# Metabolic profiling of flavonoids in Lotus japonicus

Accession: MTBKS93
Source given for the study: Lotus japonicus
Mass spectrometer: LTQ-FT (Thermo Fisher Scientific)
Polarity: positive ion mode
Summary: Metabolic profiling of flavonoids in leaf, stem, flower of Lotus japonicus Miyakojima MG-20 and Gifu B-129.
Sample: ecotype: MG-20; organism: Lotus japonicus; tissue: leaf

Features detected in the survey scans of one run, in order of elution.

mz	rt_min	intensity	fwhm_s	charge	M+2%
261.6262	22.56	1.2e4	14	-	-
205.8320	22.56	1.2e4	26	-	-
549.7116	22.56	1.1e4	16	-	-
624.1931	22.56	1.1e4	31	-	-
551.3431	22.56	9.3e3	27	-	-
261.6238	22.56	8.8e3	20	-	-
570.3313	22.56	8.0e3	30	-	-
282.0949	22.56	6.5e3	31	-	-
1123.7825	22.56	4.9e3	81	-	-
803.3448	22.59	2.1e4	16	2	-
541.2154	22.59	1.7e4	16	-	-
261.6253	22.59	1.6e4	16	-	-
808.3294	22.59	1.6e4	14	-	-
540.9473	22.59	1.5e4	65	3	-
403.6736	22.59	1.5e4	21	-	-
271.3607	22.59	1.4e4	22	-	-
272.6160	22.59	1.1e4	14	-	-
336.3894	22.59	1.1e4	20	-	-
275.1057	22.59	1.0e4	12	-	-
534.2248	22.59	9.9e3	19	2	-
272.6144	22.59	9.5e3	14	-	-
305.1441	22.59	7.8e3	44	-	-
672.7687	22.63	2.3e4	22	2	-
540.2768	22.63	2.1e4	22	1	-
1127.6917	22.63	1.8e4	47	-	-
1109.6630	22.63	1.5e4	43	1	-
665.2971	22.63	1.3e4	16	-	-
277.1395	22.63	9.5e3	27	-	-
412.1590	22.63	9.3e3	22	-	-
267.1182	22.63	8.4e3	12	-	-
275.1043	22.63	5.3e3	16	-	-
206.0816	22.63	5.1e3	14	-	-
375.2269	22.63	4.8e3	276	-	-
544.2196	22.67	1.9e4	20	-	-
675.1898	22.67	1.9e4	31	-	-
260.1129	22.67	1.8e4	102	-	-
374.5653	22.67	1.8e4	281	-	-
468.1460	22.67	1.6e4	20	-	-
205.8314	22.67	1.3e4	16	-	-
1124.7419	22.67	1.0e4	208	-	-
280.9220	22.67	1.0e4	20	-	-
281.1705	22.67	8.8e3	34	-	-
1101.6276	22.67	6.0e3	203	-	-
563.3447	22.71	7.3e3	67	-	-
302.0826	22.71	6.7e3	16	-	-
203.0942	22.71	6.2e3	58	-	-
203.0926	22.71	5.5e3	81	-	-
403.6743	22.75	1.6e4	12	-	-
374.8916	22.75	1.3e4	175	-	-
405.2027	22.75	1.1e4	39	-	-
608.2059	22.75	1.0e4	31	-	-
207.1591	22.75	9.9e3	73	-	-
812.4196	22.75	5.6e3	51	-	-
405.4545	22.79	8.0e3	278	-	-
203.0952	22.79	5.9e3	41	-	-
562.3594	22.79	5.3e3	27	-	-
1123.6055	22.83	2.0e4	680	-	-
559.8518	22.83	3.6e3	51	-	-
235.1804	22.88	2.1e4	13	-	-
346.0810	22.88	7.3e3	21	-	-
377.0416	22.94	1.9e4	81	-	-
378.0305	22.94	1.9e4	31	-	-
260.1128	22.94	1.6e4	41	-	-
570.3147	22.94	6.1e3	73	-	-
540.9472	23.01	1.3e4	50	-	-
224.1853	23.01	9.3e3	18	-	-
405.7082	23.01	4.9e3	111	-	-
367.2294	23.07	6.0e3	135	-	-
1120.6869	23.07	5.6e3	42	-	-
551.3366	23.14	6.3e3	110	-	-
252.2171	23.14	5.1e3	22	-	-
281.1675	23.14	3.7e3	31	-	-
284.1103	23.20	9.4e3	19	-	-
203.0954	23.20	6.7e3	42	-	-
559.3625	23.26	1.2e4	107	2	-
559.3548	23.26	6.5e3	58	-	-
270.1383	23.26	4.2e3	47	-	-
1102.6297	23.26	4.0e3	38	-	-
530.1918	23.33	1.6e4	15	-	-
1103.6628	23.33	9.4e3	107	-	-
236.1836	23.39	5.2e3	41	-	-
375.2309	23.39	4.8e3	49	-	-
287.1620	23.45	1.1e4	23	-	-
224.1856	23.45	9.5e3	45	-	-
405.4629	23.45	6.9e3	38	-	-
559.3447	23.45	3.0e3	29	-	-
1121.7332	23.52	1.1e4	42	-	-
816.9856	23.52	7.3e3	53	-	-
272.1914	23.52	7.0e3	68	-	-
260.1128	23.58	1.3e4	24	-	-
250.2094	23.58	7.8e3	19	-	-
559.8571	23.58	3.4e3	41	-	-
294.2639	23.65	2.0e4	59	-	-
811.3978	23.65	8.2e3	38	-	-
551.8548	23.78	1.3e4	49	-	-
294.2639	23.84	2.1e4	18	-	-
714.9669	23.84	1.5e4	18	-	-
356.0858	23.84	1.4e4	15	-	-
715.1682	23.84	1.4e4	13	-	-
355.8805	23.84	1.2e4	11	-	-
444.7297	23.84	1.2e4	11	-	-
356.1858	23.84	1.1e4	11	-	-
898.9458	23.84	8.6e3	18	-	-
356.0826	23.84	8.0e3	15	-	-
296.7391	23.84	7.0e3	18	-	-
444.9809	23.84	6.4e3	11	-	-
356.1818	23.84	4.7e3	18	-	-
1146.7112	23.84	4.7e3	23	-	-
593.6311	23.88	1.2e4	18	-	-
296.6544	23.88	1.1e4	15	-	-
559.3680	23.88	6.9e3	73	-	-
562.3600	23.88	4.5e3	34	-	-
1185.2756	23.92	1.3e4	11	3	-
367.2373	23.92	6.1e3	45	-	-
814.9872	23.92	5.5e3	56	-	-
378.0289	24.01	1.4e4	16	-	-
874.0632	24.08	1.7e4	14	-	-
249.2038	24.08	1.4e4	44	-	-
551.8544	24.14	1.5e4	19	-	-
560.3667	24.14	4.6e3	29	-	-
793.8856	24.20	1.0e4	14	-	-
270.1406	24.20	4.1e3	36	-	-
405.4591	24.27	1.3e4	281	-	-
811.3957	24.27	1.0e4	52	-	-
569.8351	24.27	6.0e3	29	-	-
270.1417	24.27	4.0e3	29	-	-
540.6127	24.33	1.7e4	40	-	-
378.0306	24.38	1.7e4	29	-	-
551.8550	24.44	1.5e4	33	-	-
272.1915	24.50	6.6e3	26	-	-
305.1438	24.57	8.4e3	19	-	-
411.2492	24.63	1.9e4	14	-	-
821.4065	24.63	1.6e4	53	2	-
551.8449	24.63	7.4e3	19	-	-
379.8827	24.63	6.1e3	26	-	-
1101.7547	24.63	6.0e3	57	-	-
252.2170	24.63	5.1e3	93	-	-
270.1391	24.63	4.3e3	93	-	-
1122.9512	24.63	3.3e3	40	-	-
818.4139	24.69	1.2e4	26	-	-
569.8185	24.69	1.0e4	22	-	-
250.2094	24.69	9.6e3	40	-	-
260.1129	24.75	1.2e4	36	-	-
308.0004	24.75	6.0e3	71	-	-
1139.5765	24.75	5.0e3	76	-	-
374.8995	24.81	1.0e4	76	-	-
553.2618	24.81	8.6e3	34	-	-
280.9164	24.81	4.6e3	137	-	-
611.2985	24.81	3.4e3	44	-	-
367.5640	24.87	4.4e3	132	-	-
372.9059	24.94	4.8e3	39	-	-
551.3351	24.94	3.1e3	23	-	-
294.2639	25.01	1.9e4	31	-	-
281.1699	25.01	6.0e3	188	-	-
378.0305	25.07	1.7e4	42	-	-
405.2081	25.07	1.6e4	287	-	-
818.9149	25.07	9.2e3	50	-	-
391.2844	25.07	8.3e3	77	-	-
280.9220	25.07	5.8e3	31	-	-
260.1128	25.14	1.1e4	42	-	-
1088.6846	25.14	4.9e3	19	-	-
569.8341	25.20	6.4e3	35	-	-
203.0953	25.20	3.9e3	23	-	-
270.1383	25.20	3.6e3	54	-	-
1123.7405	25.27	9.7e3	99	-	-
266.2298	25.33	9.2e3	27	-	-
609.2585	25.33	5.8e3	92	-	-
405.7109	25.33	4.7e3	76	-	-
203.0953	25.39	5.4e3	34	-	-
1125.6102	25.39	5.2e3	50	-	-
379.8872	25.39	4.0e3	31	-	-
1123.7987	25.46	4.9e3	54	-	-
294.2639	25.52	2.3e4	15	-	-
1102.6305	25.52	5.5e3	119	-	-
280.9221	25.52	4.7e3	15	-	-
267.2358	25.58	9.0e3	19	-	-
559.3461	25.58	2.8e3	38	-	-
367.2353	25.65	5.1e3	144	3	-
1126.6443	25.71	7.3e3	150	-	-
207.1590	25.71	5.7e3	85	-	-
563.3505	25.71	4.4e3	65	-	-
260.1128	25.77	1.1e4	77	-	-
267.2359	25.77	7.4e3	23	-	-
1123.5337	25.77	3.4e3	54	-	-
377.0360	25.77	3.1e3	19	-	-
612.8060	25.77	2.6e3	23	-	-
1148.7620	25.84	1.0e4	92	-	-
561.8625	25.84	4.0e3	50	-	-
570.8282	25.90	1.6e4	119	-	-
224.1856	25.90	7.9e3	15	-	-
1101.6280	25.90	6.2e3	84	-	-
822.4100	25.90	5.0e3	89	-	-
224.7348	25.90	3.2e3	46	-	-
559.8711	25.97	4.4e3	35	-	-
570.3361	25.97	4.4e3	38	-	-
295.2672	26.03	4.9e3	27	-	-
287.1619	26.09	6.4e3	38	-	-
376.0337	26.16	1.8e4	19	-	-
304.6441	26.16	1.2e4	35	-	-
224.1857	26.16	8.9e3	92	-	-
